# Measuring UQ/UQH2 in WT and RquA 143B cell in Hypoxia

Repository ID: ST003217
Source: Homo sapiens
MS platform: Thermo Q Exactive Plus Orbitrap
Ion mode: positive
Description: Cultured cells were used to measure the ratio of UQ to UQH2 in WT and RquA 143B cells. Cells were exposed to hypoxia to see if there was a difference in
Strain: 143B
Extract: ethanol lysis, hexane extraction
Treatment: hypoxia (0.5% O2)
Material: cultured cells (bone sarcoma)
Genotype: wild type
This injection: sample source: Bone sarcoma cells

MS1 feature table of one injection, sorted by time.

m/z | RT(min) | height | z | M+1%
821.622 | 3.49 | 1.2e5 | - | -
848.650 | 3.49 | 7.8e4 | - | -
750.553 | 3.49 | 7.4e4 | 2 | 49
827.706 | 3.49 | 6.6e4 | - | -
858.606 | 3.50 | 5.4e4 | - | -
803.641 | 3.50 | 5.4e4 | - | -
865.641 | 3.50 | 5.7e4 | - | -
844.540 | 3.50 | 5.3e4 | - | -
849.660 | 3.50 | 4.5e4 | - | -
854.564 | 3.50 | 3.8e4 | - | -
760.046 | 3.50 | 4.4e4 | - | -
723.608 | 3.51 | 9.3e4 | - | -
773.065 | 3.51 | 4.5e4 | - | -
732.826 | 3.51 | 1.2e5 | 1 | 41
737.587 | 3.51 | 9.3e4 | - | -
694.572 | 3.51 | 5.0e4 | - | -
888.559 | 3.51 | 4.5e4 | - | -
731.577 | 3.51 | 9.7e4 | - | -
765.616 | 3.51 | 7.2e4 | - | -
865.658 | 3.51 | 5.9e4 | - | -
759.048 | 3.52 | 4.8e4 | - | -
827.704 | 3.52 | 6.7e4 | - | -
835.652 | 3.52 | 6.5e4 | - | -
876.557 | 3.52 | 3.9e4 | - | -
827.690 | 3.52 | 5.0e4 | - | -
860.508 | 3.53 | 5.1e4 | - | -
766.043 | 3.53 | 4.8e4 | - | -
604.532 | 3.53 | 4.3e4 | - | -
732.208 | 3.53 | 3.8e4 | - | -
826.652 | 3.54 | 6.4e4 | - | -
803.505 | 3.54 | 3.9e4 | - | -
786.486 | 3.54 | 6.8e4 | - | -
630.619 | 3.54 | 6.7e4 | 1 | 52
858.613 | 3.54 | 4.4e4 | - | -
862.632 | 3.55 | 5.7e4 | - | -
846.522 | 3.55 | 4.6e4 | - | -
768.041 | 3.55 | 4.4e4 | - | -
818.600 | 3.55 | 7.4e4 | - | -
805.555 | 3.55 | 6.3e4 | - | -
741.546 | 3.55 | 6.1e4 | - | -
608.464 | 3.55 | 5.9e4 | - | -
765.051 | 3.55 | 4.3e4 | - | -
766.053 | 3.55 | 5.1e4 | - | -
861.508 | 3.56 | 4.1e4 | - | -
804.560 | 3.56 | 9.6e4 | - | -
723.608 | 3.56 | 8.4e4 | - | -
750.539 | 3.56 | 7.3e4 | - | -
679.547 | 3.56 | 3.9e4 | - | -
848.649 | 3.56 | 6.6e4 | 1 | 71
793.578 | 3.57 | 1.3e5 | - | -
802.641 | 3.57 | 9.1e4 | - | -
772.069 | 3.57 | 5.6e4 | - | -
876.555 | 3.57 | 4.1e4 | - | -
804.546 | 3.57 | 8.4e4 | - | -
632.637 | 3.57 | 8.2e4 | - | -
752.046 | 3.57 | 6.3e4 | - | -
775.039 | 3.57 | 3.8e4 | - | -
745.049 | 3.57 | 3.7e4 | - | -
791.595 | 3.57 | 1.7e5 | - | -
610.591 | 3.57 | 9.4e4 | - | -
773.062 | 3.57 | 4.2e4 | - | -
767.052 | 3.57 | 4.2e4 | - | -
780.053 | 3.57 | 4.4e4 | - | -
804.559 | 3.58 | 8.1e4 | - | -
765.052 | 3.58 | 4.4e4 | - | -
740.551 | 3.58 | 9.0e4 | - | -
802.680 | 3.58 | 8.1e4 | - | -
769.057 | 3.58 | 3.7e4 | - | -
785.589 | 3.58 | 1.7e5 | - | -
765.599 | 3.58 | 6.6e4 | - | -
793.068 | 3.58 | 4.4e4 | - | -
848.650 | 3.58 | 7.3e4 | - | -
647.455 | 3.58 | 1.0e5 | - | -
761.301 | 3.58 | 5.3e4 | - | -
860.519 | 3.58 | 4.7e4 | - | -
774.043 | 3.59 | 4.3e4 | - | -
664.443 | 3.59 | 7.4e4 | - | -
731.568 | 3.59 | 9.4e4 | - | -
835.637 | 3.59 | 7.9e4 | - | -
785.576 | 3.59 | 1.8e5 | - | -
731.576 | 3.59 | 8.9e4 | - | -
751.549 | 3.59 | 8.2e4 | - | -
745.043 | 3.59 | 5.4e4 | - | -
819.603 | 3.59 | 4.6e4 | - | -
753.051 | 3.59 | 4.0e4 | - | -
888.537 | 3.59 | 3.7e4 | - | -
765.617 | 3.60 | 8.6e4 | - | -
732.772 | 3.60 | 7.5e4 | - | -
887.556 | 3.60 | 5.2e4 | - | -
737.037 | 3.60 | 5.1e4 | 1 | 55
854.561 | 3.60 | 3.8e4 | - | -
791.603 | 3.61 | 1.8e5 | - | -
751.046 | 3.61 | 5.3e4 | - | -
715.558 | 3.61 | 5.9e4 | - | -
613.525 | 3.62 | 7.9e4 | 1 | 44
723.609 | 3.62 | 7.7e4 | - | -
703.320 | 3.62 | 1.3e5 | - | -
732.338 | 3.62 | 1.2e5 | - | -
760.297 | 3.62 | 9.2e4 | - | -
760.220 | 3.62 | 4.9e4 | - | -
650.473 | 3.62 | 7.2e4 | - | -
803.500 | 3.62 | 5.2e4 | - | -
804.565 | 3.63 | 8.6e4 | - | -
731.044 | 3.63 | 4.6e4 | - | -
738.535 | 3.63 | 4.5e4 | - | -
775.036 | 3.63 | 3.9e4 | - | -
764.060 | 3.63 | 3.9e4 | - | -
876.556 | 3.63 | 3.8e4 | - | -
739.531 | 3.63 | 3.8e4 | - | -
694.576 | 3.63 | 3.8e4 | - | -
902.567 | 3.63 | 5.1e4 | - | -
774.041 | 3.63 | 4.1e4 | - | -
766.050 | 3.63 | 4.7e4 | - | -
858.610 | 3.63 | 4.5e4 | - | -
703.779 | 3.63 | 1.0e5 | - | -
744.055 | 3.63 | 5.1e4 | - | -
759.037 | 3.63 | 4.2e4 | - | -
801.690 | 3.64 | 1.2e5 | - | -
760.297 | 3.64 | 9.0e4 | 1 | 54
777.572 | 3.64 | 1.2e5 | - | -
731.573 | 3.64 | 9.5e4 | - | -
804.553 | 3.64 | 9.3e4 | - | -
760.042 | 3.64 | 6.0e4 | - | -
761.038 | 3.64 | 5.0e4 | - | -
848.650 | 3.64 | 6.6e4 | - | -
826.634 | 3.64 | 6.1e4 | - | -
743.055 | 3.64 | 3.9e4 | - | -
750.554 | 3.64 | 7.0e4 | - | -
758.046 | 3.64 | 4.8e4 | - | -
765.054 | 3.64 | 4.5e4 | - | -
741.530 | 3.65 | 6.4e4 | - | -
766.041 | 3.65 | 4.1e4 | - | -
737.586 | 3.65 | 7.6e4 | - | -
819.606 | 3.65 | 4.8e4 | - | -
723.593 | 3.65 | 5.7e4 | - | -
835.639 | 3.65 | 6.6e4 | - | -
805.554 | 3.65 | 4.6e4 | - | -
765.600 | 3.66 | 7.0e4 | - | -
647.458 | 3.66 | 1.4e5 | 1 | 46
791.601 | 3.66 | 1.5e5 | - | -
680.482 | 3.66 | 8.7e4 | 1 | 51
630.618 | 3.67 | 5.3e4 | - | -
665.457 | 3.67 | 4.7e4 | - | -
737.573 | 3.67 | 7.7e4 | - | -
750.543 | 3.68 | 8.0e4 | - | -
751.549 | 3.68 | 7.5e4 | - | -
703.248 | 3.68 | 4.3e4 | - | -
758.207 | 3.69 | 4.0e4 | - | -
802.630 | 3.69 | 8.4e4 | - | -
751.560 | 3.70 | 5.6e4 | - | -
862.630 | 3.70 | 4.8e4 | - | -
785.591 | 3.70 | 1.6e5 | - | -
750.557 | 3.71 | 7.9e4 | - | -
786.483 | 3.71 | 5.3e4 | - | -
760.470 | 3.71 | 1.3e5 | - | -
613.615 | 3.71 | 9.3e4 | - | -
804.562 | 3.71 | 6.8e4 | - | -
723.580 | 3.72 | 7.8e4 | - | -
703.372 | 3.72 | 1.2e5 | - | -
760.299 | 3.72 | 8.2e4 | - | -
737.036 | 3.72 | 4.6e4 | - | -
785.576 | 3.73 | 1.6e5 | - | -
801.671 | 3.73 | 8.9e4 | - | -
727.557 | 3.73 | 8.8e4 | - | -
887.556 | 3.73 | 4.2e4 | - | -
740.547 | 3.73 | 7.2e4 | - | -
731.578 | 3.73 | 7.1e4 | - | -
826.637 | 3.73 | 5.7e4 | - | -
765.600 | 3.73 | 6.5e4 | - | -
604.536 | 3.73 | 4.5e4 | - | -
732.772 | 3.73 | 5.7e4 | - | -
733.826 | 3.73 | 3.7e4 | - | -
802.633 | 3.74 | 9.4e4 | - | -
765.619 | 3.74 | 6.8e4 | - | -
819.605 | 3.74 | 4.4e4 | - | -
862.630 | 3.74 | 5.0e4 | - | -
631.631 | 3.75 | 5.6e4 | - | -
604.535 | 3.75 | 4.3e4 | - | -
723.552 | 3.76 | 9.9e4 | - | -
890.665 | 3.76 | 4.1e4 | - | -
724.538 | 3.76 | 7.1e4 | - | -
625.518 | 3.76 | 4.1e4 | - | -
801.672 | 3.76 | 9.3e4 | - | -
731.577 | 3.76 | 8.2e4 | - | -
865.644 | 3.77 | 5.7e4 | - | -
777.570 | 3.78 | 8.7e4 | - | -
804.549 | 3.78 | 7.8e4 | 1 | 45
678.537 | 3.78 | 6.7e4 | - | -
791.621 | 3.78 | 1.8e5 | - | -
826.637 | 3.78 | 6.5e4 | - | -
737.034 | 3.78 | 4.0e4 | - | -
737.580 | 3.78 | 6.8e4 | - | -
761.300 | 3.78 | 4.3e4 | - | -
741.540 | 3.79 | 6.3e4 | - | -
758.460 | 3.79 | 1.1e5 | - | -
805.557 | 3.79 | 5.6e4 | - | -
600.607 | 3.79 | 4.9e4 | - | -
740.552 | 3.79 | 1.0e5 | - | -
765.619 | 3.80 | 7.6e4 | - | -
706.283 | 3.80 | 5.0e4 | - | -
